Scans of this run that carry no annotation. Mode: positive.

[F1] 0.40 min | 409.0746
409.0686	100
233.0303	51
231.0883	23
199.0346	22
177.0518	17
256.9862	16
381.0322	15
219.0244	14
200.0420	12
288.0451	12
105.0338	11
145.0432	11
150.0896	11
157.9600	11
351.0412	11
146.0306	10
136.0440	10
230.0174	10
175.1182	9
372.2716	9
178.0523	9
312.9872	9

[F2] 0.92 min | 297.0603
105.0331	100
166.0746	12
187.0252	11
106.0616	11
174.9863	11
83.0541	10
221.0628	10
287.0321	10
147.0441	9
202.9965	9
225.0507	9
285.1067	9
206.9972	8
221.0167	8
149.0491	8
185.0232	8
235.9305	8
241.9772	8
280.1371	8
115.9643	8
283.9736	8
106.0396	7

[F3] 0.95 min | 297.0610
105.0327	100
297.0597	15
162.0026	11
131.9707	10
250.7317	9
185.1069	9
178.0566	8
189.9848	8
264.9735	8
289.0648	8
106.0301	8
218.9278	8
135.9973	8
157.0880	8
195.9871	8
237.1527	8
198.9799	7
218.0759	7
107.0393	7
123.0372	7
177.0564	7
205.0035	7

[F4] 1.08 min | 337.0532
337.0540	100
147.0440	12
177.0524	8
311.0030	7
262.9796	7
269.1369	7
229.0101	6
105.0389	6
158.9895	5
178.0594	5
185.0091	5
266.9965	5
292.7055	5
335.1975	5
314.9905	5
188.8788	5
233.0297	5
291.1297	5
322.1440	5
167.9386	5
206.9777	5
176.0700	4

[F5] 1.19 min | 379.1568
379.1587	100
233.0272	18
177.0542	12
284.0621	7
332.0951	6
364.0036	6
149.1307	6
371.0269	6
264.9741	6
147.0429	5
193.0163	5
196.1232	5
201.0459	5
362.2434	5
377.1574	5
145.0257	4
184.0537	4
242.8893	4
188.0695	4
162.0126	3

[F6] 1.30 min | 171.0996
171.0993	100
96.0842	17
152.0334	12
130.0072	10
148.9736	10
144.1149	6
140.9507	5

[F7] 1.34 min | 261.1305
261.1330	100
177.0269	11
177.0689	7
145.0224	6
243.1086	6
147.0426	6
159.0005	5
229.0033	5
174.9670	5
240.0137	5

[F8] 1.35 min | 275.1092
275.1092	100
119.0600	17
248.0970	15
243.2704	12
145.0125	10
171.0414	10
240.0869	10
198.0746	10
166.9448	9
172.0919	9
177.0549	9
100.9460	9
233.0279	9
179.0813	7
244.0662	7
267.0048	7
116.9262	7
144.0959	7
233.0016	7
250.9865	7
233.1288	6
259.1117	6

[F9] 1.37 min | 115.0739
115.0739	100
97.0627	54
90.9472	31
108.9576	11
75.0258	9
100.9420	7
98.0658	6

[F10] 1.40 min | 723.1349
409.0722	100
177.0537	64
410.0658	42
337.0589	21
403.9849	17
272.1034	16
233.0238	15
141.1253	15
106.0339	14
409.1372	14
174.9696	13
305.9830	13
309.0349	12
337.8961	12
469.0702	12
248.9830	12
409.0093	12
228.0623	11
481.0716	11
723.1266	11
411.0092	9
429.0222	9

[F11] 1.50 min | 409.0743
409.0766	100
177.0543	43
233.0274	40
199.0352	30
145.0294	22
178.0570	18
261.1144	15
163.0545	13
164.0533	10
235.0229	10
136.0747	8
251.0166	8
251.0426	8
329.0654	8
120.0797	7
254.0676	7
117.0314	7
187.0131	7
200.1868	7
142.0302	6
147.0311	6
179.0590	6

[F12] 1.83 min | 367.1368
367.1365	100
263.1264	56
223.1279	13
281.1302	10
199.0893	9
264.1269	9
177.0461	8
262.1521	8
102.0577	8
321.0574	8
161.0147	7
149.0578	7
157.1235	7
338.1581	6
81.0052	6
202.1075	6
351.1057	5
147.0449	5
320.1494	5
301.1276	5

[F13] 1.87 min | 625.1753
487.1253	100
607.1619	100
622.0334	81
608.1713	57
505.1354	56
625.1824	52
355.0803	48
409.0961	44
367.0752	40
589.1567	28
469.1236	27
363.0891	24
553.1384	24
433.0916	24
325.0654	23
421.0944	22
439.0959	22
177.0531	19
481.1495	18
215.0291	17
303.0485	17
559.1501	17

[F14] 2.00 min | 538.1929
538.1915	100
207.0650	32
152.0697	27
170.0818	23
147.0426	7
520.1882	6
106.0617	6
535.2423	6
208.0775	6
124.0737	5
175.0383	5
145.0277	5
269.2123	5
523.5200	4
165.0271	4
174.1121	4
149.0989	4
529.7234	4
180.0859	4
536.2240	4
119.0466	4
308.0969	4

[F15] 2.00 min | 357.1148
357.1168	100
313.1199	15
147.0449	12
355.1681	10
314.1261	7
328.1404	7
131.0910	7
105.0208	7
322.0942	7
243.0577	6
284.0419	6
355.0777	5
109.0625	5
203.0355	5
219.0164	4
207.0820	4
295.1312	4
313.0775	4
308.1012	3
191.1064	3

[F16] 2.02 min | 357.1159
357.1165	100
325.1009	9
77.0358	9
107.0848	9
213.1192	9
313.1233	9
253.1033	8
271.0480	8
355.1575	8
130.0496	7
154.1205	6
207.0695	6
305.1689	6
295.1371	6
151.0767	4
245.0648	4

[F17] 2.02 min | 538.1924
538.1880	100
207.0636	61
152.0707	22
318.1220	19
301.0232	19
373.1030	19
145.1017	16
276.1452	15
170.0775	15
129.0586	14
177.0525	14
275.1082	14
431.1641	14
165.0182	14
337.1035	13
384.7637	13
473.0474	13
488.1398	13
150.0530	11
178.0548	11
441.0080	11
146.0317	11

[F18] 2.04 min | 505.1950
207.0654	100
503.2076	34
119.0488	14
208.0696	11
177.0567	10
326.1294	10
187.0892	9
421.1714	9
175.0423	9
176.0445	8
247.9438	8
346.0324	8
193.1258	7
219.0807	7
484.1735	6
159.0835	6
164.0526	6
277.9429	6
425.1211	6
323.1304	6
342.1435	6
146.0223	6

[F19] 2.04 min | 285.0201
156.0103	100
285.0237	50
108.0441	29
157.0103	14
130.0174	8
131.0834	6
109.0526	5
83.0360	4
158.0058	4
115.0513	3
207.0707	3
82.0205	3
97.9930	3
219.0480	3
159.0065	3
193.1304	3
187.1193	3
219.0168	3
197.0131	2
241.0752	2
202.1074	2
218.1191	2

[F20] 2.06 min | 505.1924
207.0661	100
177.0543	21
208.0698	19
431.1383	17
105.0332	14
151.0747	12
369.1224	12
326.1247	12
81.0329	11
133.0896	11
316.8829	11
350.1451	11
351.1068	11
484.2457	11
211.0759	11
327.1515	11
485.1382	11
345.0777	10
484.0373	10
110.0726	10
393.1085	10
175.0384	9

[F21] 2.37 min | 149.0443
149.0479	100
139.0258	37
75.0227	30
91.0544	23
133.0160	22
100.9795	20

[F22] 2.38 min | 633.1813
633.1840	100
331.1056	24
354.9580	20
461.1451	15
149.0832	14
325.0489	14
303.0847	14
630.2184	13
473.1721	12
270.0868	12
297.1231	12
333.1052	12
243.1412	11
381.0337	11
631.1283	11
631.2435	11
130.0575	11
351.0236	10
398.1022	10
527.1363	10
195.0562	10
331.0500	10

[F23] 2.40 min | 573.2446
573.2437	100
207.0632	28
571.3314	18
271.0614	18
570.3256	17
186.0621	16
173.0933	14
305.1108	12
170.0562	12
187.0563	12
313.1220	12
155.0810	11
454.0266	11
109.0285	11
489.0230	11
292.1378	10
322.1459	10
553.8008	10
132.0123	10
175.0758	10
237.1416	10
317.0838	10

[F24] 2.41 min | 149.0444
149.0425	100
91.0586	29
133.0144	24
130.0800	12
105.0293	8

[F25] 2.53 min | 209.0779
209.0801	100
177.0172	13
205.0475	12
127.0748	11
150.0709	11
176.0656	10
98.9978	9
201.0141	8
177.0423	6

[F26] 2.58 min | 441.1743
441.1764	100
397.1808	13
289.0444	12
423.1475	12
334.7272	9
392.6583	9
145.0484	8
214.0547	8
120.0805	7
177.0891	7
335.0920	7
91.0567	7
253.1170	7
194.0477	6
129.0562	6
223.0338	6
313.0536	6
399.1920	6
439.2009	6
231.0502	5
307.0796	5
158.0961	5

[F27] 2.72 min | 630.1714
303.0836	100
301.0651	38
153.0193	35
476.1127	35
331.0982	32
377.0502	27
177.0587	23
286.0494	21
304.0917	19
359.0461	19
503.0876	18
147.0658	16
219.0262	16
449.1479	16
465.1247	16
483.1178	16
479.6549	15
450.1393	14
85.0289	14
240.9555	12
261.0845	12
298.8460	11

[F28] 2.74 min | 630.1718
303.0866	100
476.1126	38
630.1697	29
153.0228	26
331.0986	24
301.0653	14
195.0251	14
304.0853	12
147.0660	11
431.1363	11
487.1237	11
449.1428	10
377.0567	10
177.0578	10
85.0292	10
316.0760	8
359.0361	8
465.1314	8
151.0745	7
134.0721	6
346.1006	6
503.0943	6

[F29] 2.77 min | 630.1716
303.0861	100
476.1187	47
304.0867	36
630.1725	26
465.1520	18
153.0171	17
177.0547	16
85.0276	15
449.1452	14
301.0742	13
147.0633	13
377.0614	13
503.0824	10
325.0639	9
317.0722	8
341.0361	7
239.2011	7
359.0474	6
304.1291	6
237.0283	6
353.0986	6
431.1231	6

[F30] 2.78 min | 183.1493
156.1385	100
183.1467	64
157.1392	39
159.9677	14
113.9742	7
131.9709	7
96.9705	7
136.9549	7
140.9714	6
141.9588	5

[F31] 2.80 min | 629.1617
301.0726	100
303.0845	60
375.0374	51
463.1204	35
357.0328	32
323.0568	26
393.0504	19
85.0252	18
625.9049	18
145.0498	17
286.0502	17
302.0786	17
258.0432	16
153.0173	14
325.0039	14
609.1523	14
626.3254	14
165.0226	13
477.1309	13
485.0827	13
376.0254	12
413.1320	12

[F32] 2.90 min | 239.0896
239.0910	100
198.9991	22
183.0343	15
211.9702	14
175.0427	13
212.9823	13
158.0167	11
193.1280	11
213.0572	11
207.0507	11
221.0540	11
119.0827	10
222.0533	10
220.9975	9
150.0585	9
179.0901	9
114.0984	8
149.0980	7
123.1160	7
174.9790	7
156.1380	6
181.0764	6

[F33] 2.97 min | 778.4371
778.4363	100
383.1765	14
229.0492	9
130.0475	8
261.0503	8
309.1892	7
112.0910	7
213.1425	7
751.4713	7
170.0967	6
440.2628	6
237.1347	6
335.1917	6
386.1757	6
390.9694	6
733.4625	6
253.1295	6
555.2886	6
262.1511	6
433.0733	6
577.3360	6
227.0810	5

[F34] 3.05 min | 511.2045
494.1755	100
191.0833	35
495.1795	35
177.0551	32
117.0300	17
451.1759	16
159.0853	16
175.0770	16
509.1694	15
433.1641	14
157.0582	13
184.0997	13
136.1201	13
172.0825	13
273.0008	13
208.0709	12
231.2126	12
315.0444	12
476.1784	12
347.1591	11
452.1788	11
245.0928	11

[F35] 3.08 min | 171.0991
171.0988	100
130.9950	12
111.0518	11
150.0137	9
132.0054	9
146.0343	7
126.9897	6
148.0158	6
83.0484	5
130.0091	5

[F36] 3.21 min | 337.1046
337.1047	100
294.0703	16
195.0129	14
120.0386	13
254.0583	13
281.1067	13
282.0716	13
199.0404	13
123.1086	12
143.0876	12
215.0770	12
222.0182	12
112.9896	11
147.0652	11
219.0163	11
302.0365	11
317.1595	11
123.1228	11
246.1270	11
322.0844	11
322.1051	11
334.1313	11

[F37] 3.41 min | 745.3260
745.3360	100
316.1334	22
727.3361	15
637.3657	13
728.4056	13
621.2759	12
207.0648	12
413.1816	12
564.0864	12
247.0850	11
699.3386	10
177.0585	10
717.3375	10
679.1540	10
122.0829	9
669.1995	9
717.3054	9
115.0858	9
301.0974	9
175.0556	9
604.3329	9
724.4005	9

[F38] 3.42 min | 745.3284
745.3282	100
359.2174	9
549.8416	9
177.0538	9
449.1642	9
174.0375	8
719.3502	8
207.0729	8
533.2480	8
620.2797	8
674.2924	8
149.1026	8
670.6770	8
215.0627	7
333.1465	7
546.5847	7
664.0974	7
667.1911	7
127.0418	6
711.6690	6
128.0473	6
219.0927	6

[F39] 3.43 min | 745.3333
745.3315	100
717.3379	17
718.3388	16
316.1324	14
177.1035	12
414.1871	11
413.1646	10
727.3054	10
253.0817	9
224.1396	9
212.1344	8
174.0459	8
389.1444	8
743.2917	8
369.0533	7
174.0645	7
225.0792	7
743.3527	7
155.0850	7
479.2189	7
499.2225	7
385.1802	7

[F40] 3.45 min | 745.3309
745.3289	100
413.1849	14
717.3454	13
288.1336	8
202.0500	8
163.0829	7
338.1533	7
620.2743	7
262.1168	7
430.1690	5
577.2386	5
148.0435	4
163.0524	4
145.1030	4
174.0636	4
316.1273	4
351.9896	4
125.0705	4
305.1707	4
136.0852	4
219.0767	4
674.3033	4

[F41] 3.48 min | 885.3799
885.3767	100
146.0574	11
157.1371	9
185.0943	9
601.7021	9
330.1483	8
132.0804	7
284.1530	7
324.0612	7
400.0611	7
467.4251	7
186.0166	7
261.1268	7
331.0309	7
595.2628	7
357.0100	7
468.2515	7
689.7628	7
659.1246	6
707.1125	6
714.9979	6
785.0292	6

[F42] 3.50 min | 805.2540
497.1433	100
195.0651	52
179.0334	21
177.0565	19
153.0500	19
175.1217	18
195.0294	17
153.0171	17
149.0526	16
498.1479	14
521.1402	11
179.0890	10
559.7121	10
207.0502	10
255.0884	10
495.1137	10
191.1113	10
300.0532	9
313.0604	9
229.0598	8
245.0748	8
596.7948	8

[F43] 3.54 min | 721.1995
207.0645	100
175.0395	36
147.0448	10
149.0659	9
176.0412	8
392.1446	8
222.9721	7
371.1080	7
151.0765	6
370.0707	6
136.0781	6
212.1684	6
307.0772	6
574.1467	6
644.0720	6
157.1021	6
719.4185	6
297.2401	5
413.1264	5
455.0666	5
137.0555	5
291.1056	5

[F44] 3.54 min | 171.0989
171.0995	100
106.9911	13
163.1144	11
143.0673	11
134.9350	9
130.0080	6

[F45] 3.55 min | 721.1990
207.0645	100
175.0384	43
208.0697	16
147.0444	9
719.3353	7
435.1821	6
151.0365	5
276.1034	5
401.1543	5
625.6959	5
209.0697	5
196.1156	5
358.0886	5
303.0494	4
468.1662	4
257.0443	4
316.0486	4
460.9348	4
227.1656	4
316.0719	4
317.0797	4
473.1875	4

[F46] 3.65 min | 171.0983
171.0979	100
131.9245	11
111.1129	9
150.0217	9
88.9517	9
152.1197	6

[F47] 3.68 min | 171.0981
171.0983	100
150.0054	10
149.9569	6
130.0014	5

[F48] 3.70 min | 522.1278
274.0728	100
522.1280	49
177.0503	16
275.0758	14
451.4821	13
231.0534	10
471.9505	8
501.3042	8
517.6232	8
299.1670	7
345.1910	7
508.8016	7
251.0218	7
323.1255	7
456.4584	6
268.7874	6
89.0591	6
413.1807	6
193.0324	5
239.2068	5
245.0753	5
385.6857	5

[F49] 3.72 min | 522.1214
522.1180	100
274.0710	50
207.0676	15
299.0516	15
386.1328	14
355.1222	14
506.9250	13
258.1480	13
370.1591	13
352.9947	12
193.0597	11
479.2301	11
409.0140	10
167.0707	10
231.0524	10
244.9899	10
334.2682	10
498.4951	10
174.1066	9
201.1605	9
258.9489	9
358.0585	9

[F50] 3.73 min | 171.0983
171.1021	100
147.0428	14
83.0815	11
154.1304	9
160.0382	8
130.9612	6
143.9978	6
148.9700	4

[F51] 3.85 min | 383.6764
383.6770	100
374.6712	21
375.1743	11
341.1661	5
318.1224	4
368.6758	4
355.4258	4
283.1342	4
275.8882	3
208.0994	3
231.1427	3
298.1338	3
222.0790	3
360.6740	3
361.6713	3
368.1370	3
217.0247	3
217.0910	3
251.0678	3
255.8779	3
304.1386	3
238.0444	3

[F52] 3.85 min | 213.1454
213.1474	100
209.9891	10

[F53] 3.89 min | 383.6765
383.6747	100
368.6736	15
374.6694	10
375.1702	9
369.6818	7
177.0554	4
184.0758	3
313.1349	3
194.0838	3
304.1339	3
336.6563	3
361.1702	3
341.1675	3
217.0902	2
237.1109	2
356.1700	2
306.1386	2
261.1294	2
318.1674	2
340.1786	2
188.0871	2
272.1158	2

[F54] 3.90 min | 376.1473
376.1470	100
130.0633	30
286.0985	7
131.0751	7
311.6874	5
353.1525	5
109.1049	5
308.0764	5
120.0759	4
330.1089	4
348.1420	4
370.0782	4
327.1384	4
143.0184	4
173.1355	4
179.9973	4
191.0661	4
217.0793	4
321.1130	4
268.0935	3
298.1268	3
312.1066	3

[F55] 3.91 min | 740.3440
736.3257	100
383.6786	71
740.3475	68
376.1486	66
737.3231	58
384.1736	52
708.3210	27
738.3303	23
736.2515	20
130.0657	16
551.5767	16
208.0841	15
651.3696	14
269.0967	13
136.0774	12
147.0653	12
177.0550	12
737.2765	12
169.0145	12
654.8680	12
268.1152	11
447.1611	11

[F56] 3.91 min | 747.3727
384.1864	100
609.3179	94
722.3852	94
561.1784	83
383.6691	81
733.3830	79
303.1320	75
732.3644	67
130.0654	65
747.3800	65
244.0437	62
452.2386	62
159.0209	60
382.6513	60
721.3912	58
177.0552	56
207.0313	56
286.0476	56
374.6581	56
401.1530	56
549.2087	56
189.0552	54

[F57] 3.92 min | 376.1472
376.1467	100
130.0614	17
323.1006	5
338.1281	5
224.0663	5
240.0797	4
247.7988	4
298.1259	4
348.2230	4
309.0746	4
206.0796	4
330.9516	4
318.0413	4
130.0848	3
171.0612	3
286.1251	3
298.0475	3
321.0873	3
110.0219	3
324.1306	3
263.0459	3
307.1075	3

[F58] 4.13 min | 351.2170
351.2121	100
123.1134	7
224.1569	6
241.0795	5
216.1286	5
256.7405	5
348.0984	5
261.0340	5
191.1066	5
148.9880	4
199.0329	4
292.2290	4
327.0852	4
205.1208	4
320.6718	4
233.0833	4
252.1262	4
299.0286	4
301.0657	4
324.9388	4
128.0607	4
143.0912	4

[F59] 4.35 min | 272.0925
272.0905	100
257.0686	97
168.0452	16
242.0677	12
249.0230	11
245.1597	11
148.1165	9
110.1010	8
214.0515	7
228.0603	6
229.0801	6

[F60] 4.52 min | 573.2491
573.2520	100
501.2501	15
145.0331	11
207.0702	10
402.0063	9
448.1840	9
346.0344	8
99.0407	8
203.0314	7
260.8935	7
284.9343	7
369.9475	7
105.0219	7
161.9951	7
193.0201	7
225.0398	7
531.5002	7
344.0742	6
553.2807	6
390.9768	6
223.0380	6
466.0078	6

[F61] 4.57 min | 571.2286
571.2300	100
323.1762	24
159.1148	23
117.0686	14
177.1247	7
324.1810	6
160.1179	5
305.1638	4
127.0396	3
389.1563	2
147.0569	2
569.2904	2
109.0191	2
284.0469	1
509.8224	1
527.2391	1
145.0480	1
371.2079	1
387.1946	1
118.0731	1
285.1464	1
131.0837	1

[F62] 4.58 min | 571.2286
571.2307	100
569.2966	53
159.1136	39
323.1776	37
117.0627	8
305.1641	8
177.1312	7
568.3124	6
261.1516	6
183.1104	6
392.3140	5
116.0841	5
485.2300	5
196.1078	5
316.1424	5
355.0423	5
145.0381	5
313.0641	5
121.0486	4
128.0610	4
254.9129	4
273.1086	4

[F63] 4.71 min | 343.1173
343.1211	100
327.0868	37
328.0923	22
341.1836	10
284.0813	10
299.1899	9
189.0505	8
237.0787	8
313.0728	8
329.0834	7
268.0729	7
295.8233	7
260.1205	6
299.0719	6
314.0770	6
328.0656	6
156.0903	6
167.0350	6
116.9317	6
199.0336	6
250.0180	6
327.0518	6

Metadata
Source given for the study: Citrus sinensis
Acquired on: maXis 4G
Study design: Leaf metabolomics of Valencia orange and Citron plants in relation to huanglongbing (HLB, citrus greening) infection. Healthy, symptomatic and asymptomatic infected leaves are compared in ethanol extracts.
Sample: extract: ethanol; material: leaf
Study: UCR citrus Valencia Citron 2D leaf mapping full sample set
